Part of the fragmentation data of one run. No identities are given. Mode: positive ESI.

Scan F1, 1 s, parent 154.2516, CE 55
High | 135.1452; 122.9612; 110.3983; 65.2453; 60.8238; 56.1811; 54.5593; 53.6805

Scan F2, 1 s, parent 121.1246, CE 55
High | 70.3470; 53.4365

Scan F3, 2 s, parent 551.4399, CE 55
High | 206.9494; 189.8883; 167.9584; 85.9097; 56.9325

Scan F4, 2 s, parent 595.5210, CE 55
High | 551.4153; 322.5338; 182.5150; 182.0821

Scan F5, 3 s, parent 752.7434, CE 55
High | 625.4818; 435.9023; 351.3325; 232.0019; 209.8837; 153.9431

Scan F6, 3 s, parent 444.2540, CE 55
High | 278.1702; 163.3088; 149.7395; 79.4646; 68.9214; 68.2180

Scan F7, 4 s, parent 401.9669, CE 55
High | 393.6099; 374.6479; 280.2248; 244.0316; 215.7189; 85.6777; 71.8715; 68.6837; 51.4285; 50.9668

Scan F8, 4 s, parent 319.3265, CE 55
High | 197.3060; 158.5839; 140.7260; 130.7559; 124.4671; 106.6971; 103.8466; 81.6775; 80.2416; 79.1305; 76.5319; 67.0100; 64.5761

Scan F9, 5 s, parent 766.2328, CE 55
High | 573.4609; 573.3491; 498.2843; 421.9399; 370.9741; 265.7604; 192.1925; 96.0955; 76.0151

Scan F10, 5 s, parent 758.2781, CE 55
High | 606.0784; 376.0146; 255.0971; 107.1309; 104.1025; 102.1283; 97.0515; 96.0230

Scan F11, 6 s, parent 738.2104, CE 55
High | 356.3799; 209.9899; 99.8908; 94.0551; 68.9588

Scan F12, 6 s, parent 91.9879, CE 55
High | 88.8344; 88.0465; 61.7583; 60.0189

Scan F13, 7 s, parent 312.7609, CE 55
High | 300.2774; 133.2690; 99.1599; 65.7160; 62.2261; 52.1018

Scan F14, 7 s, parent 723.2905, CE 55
High | 408.6927; 355.3061; 309.1408; 231.8902; 189.8116; 62.0275

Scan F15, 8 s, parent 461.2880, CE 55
High | 371.3285; 350.6572; 266.2708; 91.9858

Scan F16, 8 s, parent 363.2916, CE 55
High | 321.9129; 292.5782; 168.4341; 93.1360; 72.5260; 66.4162; 61.4201; 55.9738

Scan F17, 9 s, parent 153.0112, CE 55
High | 77.8658; 74.2417; 63.0712; 56.7227; 51.9359; 51.6323

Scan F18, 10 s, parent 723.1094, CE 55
High | 650.5104; 485.0675; 478.4708; 339.8116; 303.9064; 169.8451

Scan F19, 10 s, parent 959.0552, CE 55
High | 899.6407; 832.3882; 734.5189; 224.4005; 79.8275; 66.3866

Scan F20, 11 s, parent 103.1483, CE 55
High | 56.7135; 53.9631; 51.1650

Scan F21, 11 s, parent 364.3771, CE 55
High | 200.1492; 66.9663; 53.9438; 52.0163

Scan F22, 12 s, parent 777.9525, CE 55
High | 330.7277; 317.3763; 226.8339; 197.1195; 188.9494; 60.9431

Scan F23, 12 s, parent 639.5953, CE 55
High | 374.9113; 328.0297; 283.1692; 236.0042; 228.9471; 138.9156; 106.0656; 66.0360; 58.9292

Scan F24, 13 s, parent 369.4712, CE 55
High | 346.8778; 240.9246; 179.1177; 84.9011; 67.9414

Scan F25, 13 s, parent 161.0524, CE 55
High | 152.8413; 139.6147; 113.9601; 113.6582; 87.2629; 86.3192; 84.6978; 79.0777; 71.8123; 65.1371; 54.3162

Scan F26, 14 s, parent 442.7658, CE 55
High | 394.0969; 130.1751; 116.9112; 110.8691

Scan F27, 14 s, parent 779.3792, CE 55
High | 748.0010; 304.1288; 176.0240; 136.8781

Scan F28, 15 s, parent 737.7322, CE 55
High | 503.7240; 160.9419; 149.9166; 95.0599

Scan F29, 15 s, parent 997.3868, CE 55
High | 546.5449; 449.3842; 354.4135; 291.7490; 255.8547; 185.8194; 107.1173; 74.9175

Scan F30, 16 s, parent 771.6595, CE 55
High | 338.8506; 297.6432; 221.4714; 153.3490; 132.7135; 74.8240; 63.7476; 59.4800

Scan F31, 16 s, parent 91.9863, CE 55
High | 85.0134; 78.0976; 72.9614; 72.0397; 67.8970; 65.9784; 65.9322; 64.0015; 62.9647; 61.0408; 58.9869; 58.0391; 56.0041; 54.0321

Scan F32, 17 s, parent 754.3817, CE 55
High | 737.7155; 387.1482; 185.1041; 116.1226; 99.9295

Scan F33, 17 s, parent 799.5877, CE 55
High | 511.4897; 391.7266; 217.0921; 206.2081; 205.1981; 159.8915

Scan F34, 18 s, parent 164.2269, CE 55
High | 90.8950; 82.5583; 73.1444; 53.5934

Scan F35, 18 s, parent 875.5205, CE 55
High | 478.2418; 224.7453; 180.0202; 166.1050; 165.1436; 60.9838

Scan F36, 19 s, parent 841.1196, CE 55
High | 542.7994; 425.2533; 297.8994; 226.2630; 215.8793; 139.0789; 70.9216

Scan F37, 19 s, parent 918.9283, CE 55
High | 607.7540; 450.7831; 443.8582; 353.9385; 305.7013; 296.7367; 223.8651; 204.7608; 154.9514

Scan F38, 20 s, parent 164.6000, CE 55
High | 157.5150; 86.8121; 74.8745; 65.9205; 65.0145; 52.5169; 51.6977; 50.3597

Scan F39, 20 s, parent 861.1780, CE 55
High | 226.9220; 177.8677; 150.8178; 63.8959

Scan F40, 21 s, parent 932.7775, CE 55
High | 850.2977; 401.0608; 391.7140; 307.2817; 190.8273

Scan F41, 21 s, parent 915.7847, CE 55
High | 673.5301; 199.1623; 90.2626; 87.4553; 71.9598

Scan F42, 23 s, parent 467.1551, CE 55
High | 408.4500; 183.4343; 179.4339; 128.2584; 123.1865; 84.1175; 81.3131; 79.5685; 60.3972; 55.5158

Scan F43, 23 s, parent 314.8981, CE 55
High | 177.6961; 142.9352; 106.1781; 85.9000; 81.3645; 73.3619; 71.1970; 60.8355

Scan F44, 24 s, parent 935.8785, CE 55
High | 897.5760; 592.8506; 500.3275; 333.1007; 298.6752; 184.9721; 173.0454; 114.0785; 94.0086; 77.9309

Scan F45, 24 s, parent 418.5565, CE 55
High | 234.9837; 103.3029; 68.2558; 59.7385; 53.9145; 50.4489; 50.3118

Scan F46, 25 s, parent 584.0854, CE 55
High | 427.4811; 401.3552; 345.9292; 308.7596; 57.0003

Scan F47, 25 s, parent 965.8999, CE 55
High | 359.1855; 347.8480; 288.4909; 257.0327; 100.1637; 96.8496; 76.6965; 70.7275

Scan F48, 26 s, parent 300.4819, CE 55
High | 259.2970; 175.5000; 122.0657; 118.5086; 114.3634; 104.2499; 68.9727; 67.8202; 54.1153; 53.7763; 52.8266

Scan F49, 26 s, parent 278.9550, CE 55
High | 266.7336; 143.6084; 112.9056; 87.1990; 82.7533; 57.8959; 57.3241; 54.1413; 50.3809

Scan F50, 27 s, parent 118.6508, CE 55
High | 79.9317; 75.6478; 68.1251; 67.5865; 63.5236

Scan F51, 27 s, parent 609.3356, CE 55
High | 451.4675; 218.4760; 183.2902; 153.4894; 152.4955; 131.9039; 117.8667; 115.6383; 109.2824; 94.1369

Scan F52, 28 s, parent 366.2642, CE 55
High | 217.9451; 217.9212; 214.5690; 202.5832; 62.1386; 55.2545; 53.1745

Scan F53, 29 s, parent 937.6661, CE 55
High | 462.0677; 387.8441; 265.0921; 133.0428; 76.9346

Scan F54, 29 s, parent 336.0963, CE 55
High | 332.8380; 312.5522; 128.4093; 72.6161; 67.0417; 59.4973; 58.7668; 53.2474; 51.1283; 50.8618

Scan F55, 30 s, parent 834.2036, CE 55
High | 286.6489; 180.3908; 151.1432; 140.6597; 138.3266; 125.5538; 115.6539; 80.6723; 64.5290; 59.1560

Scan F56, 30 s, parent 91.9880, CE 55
High | 89.1667; 71.0247; 67.0291; 65.4995; 57.7375; 53.8122; 51.4247; 50.1060

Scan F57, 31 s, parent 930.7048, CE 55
High | 652.0840; 435.0738; 290.2270; 184.9469; 179.8414; 178.8254; 73.9268

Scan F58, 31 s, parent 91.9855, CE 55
High | 88.3312; 80.3051; 53.5875

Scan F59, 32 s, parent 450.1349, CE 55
High | 355.6801; 344.1000; 264.1560; 192.2325; 80.9325

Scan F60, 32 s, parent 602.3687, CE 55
High | 377.7924; 355.5919; 120.4536; 118.8498; 96.8538; 88.5098; 87.8056; 72.3608; 63.5997; 51.2019

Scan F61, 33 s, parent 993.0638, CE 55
High | 637.5984; 625.2430; 144.8436; 136.0521; 91.9856; 88.9530; 83.0206

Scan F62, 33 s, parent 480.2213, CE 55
High | 421.5358; 393.9257; 393.3356; 322.1815; 123.2568; 109.3235; 80.4158; 74.6904

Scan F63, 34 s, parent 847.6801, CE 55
High | 806.4880; 662.4313; 106.0108; 95.0006; 77.9693

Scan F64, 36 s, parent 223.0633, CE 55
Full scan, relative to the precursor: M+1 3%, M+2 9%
High | 209.0112; 91.0579
Mid | 207.0309; 169.0346; 73.0474
Low | 214.9847; 210.0113; 155.9752; 96.9377; 93.0704

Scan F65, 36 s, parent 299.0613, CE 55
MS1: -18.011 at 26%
High | 285.0281; 268.9961; 267.9991; 91.0578; 73.0475
Mid | 299.0616; 284.0312; 283.0292; 266.9997; 227.0399; 226.0437
Low | 227.0199; 225.0435; 93.0546

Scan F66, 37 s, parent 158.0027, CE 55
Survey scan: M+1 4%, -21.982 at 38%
High | 125.0025; 97.0079
Mid | 106.9921; 78.9976; 72.9378; 55.9352
Low | 146.9612; 128.9507; 125.9614; 120.0236; 107.9507; 95.0496; 90.9481; 71.9299

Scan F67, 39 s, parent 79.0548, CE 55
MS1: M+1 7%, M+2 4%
High | 79.0548
Mid | 53.0394
Low | 77.0391; 76.5157; 72.9377; 63.9985; 61.0114; 56.9656; 55.0187; 51.0238; 50.0160

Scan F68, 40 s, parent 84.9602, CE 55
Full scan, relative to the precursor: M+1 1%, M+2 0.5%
High | 84.9602; 71.9526; 56.9656
Mid | 67.0550
Low | 57.0708

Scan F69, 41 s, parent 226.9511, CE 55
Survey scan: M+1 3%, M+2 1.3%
High | 90.9771

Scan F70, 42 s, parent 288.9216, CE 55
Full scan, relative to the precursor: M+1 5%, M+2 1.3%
High | 90.9771

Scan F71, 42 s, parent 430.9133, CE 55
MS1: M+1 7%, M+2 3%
High | 90.9771
Low | 158.9639

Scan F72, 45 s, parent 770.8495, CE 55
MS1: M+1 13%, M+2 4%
High | 90.9771
Mid | 158.9640
Low | 226.9512

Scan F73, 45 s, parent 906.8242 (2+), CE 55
High | 226.9512; 158.9639

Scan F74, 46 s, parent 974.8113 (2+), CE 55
High | 226.9511; 158.9639
Low | 362.9256

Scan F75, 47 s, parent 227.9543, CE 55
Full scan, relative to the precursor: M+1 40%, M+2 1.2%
High | 90.9771

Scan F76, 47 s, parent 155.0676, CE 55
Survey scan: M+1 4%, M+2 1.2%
High | 136.0939; 89.5028; 75.5331; 65.2021

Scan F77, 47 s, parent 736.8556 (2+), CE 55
High | 226.9510; 158.9639

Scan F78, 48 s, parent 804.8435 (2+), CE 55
High | 226.9510; 158.9639

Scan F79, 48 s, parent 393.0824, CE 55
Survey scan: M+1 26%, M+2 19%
High | 277.6338; 189.4818; 132.4366; 100.0466; 96.4278; 93.9028; 86.9156; 84.1372

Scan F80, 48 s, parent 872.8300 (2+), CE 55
High | 226.9511; 158.9639
Low | 362.9252; 227.9547

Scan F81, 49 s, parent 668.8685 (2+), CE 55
High | 226.9510; 158.9639

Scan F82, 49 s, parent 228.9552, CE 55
High | 90.9771
Mid | 92.9812; 91.9805

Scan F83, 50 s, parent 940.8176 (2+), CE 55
High | 226.9511; 158.9639
Low | 362.9251; 227.9543

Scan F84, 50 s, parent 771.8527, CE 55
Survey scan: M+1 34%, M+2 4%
High | 90.9771
Mid | 158.9640
Low | 226.9512

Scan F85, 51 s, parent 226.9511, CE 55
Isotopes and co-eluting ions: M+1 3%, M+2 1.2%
High | 90.9771

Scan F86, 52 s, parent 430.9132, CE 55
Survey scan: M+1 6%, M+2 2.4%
High | 90.9771
Low | 158.9638

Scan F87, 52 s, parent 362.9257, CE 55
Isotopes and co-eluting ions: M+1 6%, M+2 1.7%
High | 90.9771

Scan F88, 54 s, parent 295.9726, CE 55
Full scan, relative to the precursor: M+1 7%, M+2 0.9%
High | 159.9979
Mid | 266.9983
Low | 283.0302; 91.0577; 90.9771; 73.0473

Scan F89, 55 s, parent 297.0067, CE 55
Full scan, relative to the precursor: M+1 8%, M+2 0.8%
High | 159.9979
Mid | 283.0299; 266.9988; 91.0578; 73.0475
Low | 267.9990; 225.0423; 161.0023

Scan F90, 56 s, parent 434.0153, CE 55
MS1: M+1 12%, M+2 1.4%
High | 159.9980
Low | 161.0014

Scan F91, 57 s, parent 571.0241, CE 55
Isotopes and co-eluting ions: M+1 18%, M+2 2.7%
High | 159.9979

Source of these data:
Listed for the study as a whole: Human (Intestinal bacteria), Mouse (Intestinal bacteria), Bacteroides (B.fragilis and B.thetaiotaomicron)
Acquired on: Thermo Q-Exactive HF
Run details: method: Fmoc-derivatization-LC-HRMS; material: culture medium supernatant; treatment: 13C-labelled inulin tracer; time: 24 h
Dataset: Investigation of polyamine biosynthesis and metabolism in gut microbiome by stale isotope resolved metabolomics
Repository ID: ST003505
